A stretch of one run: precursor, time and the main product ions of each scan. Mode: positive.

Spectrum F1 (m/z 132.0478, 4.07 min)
72.0443 86
86.0963 52
132.0477 100

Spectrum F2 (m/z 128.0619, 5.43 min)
55.0543 5
82.0650 39
100.0757 11
110.0073 6
128.0620 100

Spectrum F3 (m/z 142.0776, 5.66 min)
59.9304 6
98.0599 5
118.9674 21
142.0777 100

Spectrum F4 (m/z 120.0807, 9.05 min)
103.0543 32
120.0807 100

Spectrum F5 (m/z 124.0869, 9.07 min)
124.0389 9
124.0756 25
124.0868 100
124.0954 17

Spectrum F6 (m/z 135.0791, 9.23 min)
65.9601 7
84.0317 12
93.0448 100
94.0525 81
135.0791 76

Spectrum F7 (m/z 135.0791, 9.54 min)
84.0318 13
91.0694 5
93.0447 100
94.0525 81
135.0790 96

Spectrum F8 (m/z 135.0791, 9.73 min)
68.0372 9
93.0447 100
94.0525 66
135.0790 67

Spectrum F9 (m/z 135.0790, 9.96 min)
84.0318 13
93.0447 97
94.0525 82
95.0598 9
135.0790 100

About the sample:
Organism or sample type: Mus musculus
MS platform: Q Exactive
Sample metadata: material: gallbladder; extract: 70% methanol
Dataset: BAAT knockout mouse metabolome
Keywords: Mouse, bile acid, BAAT
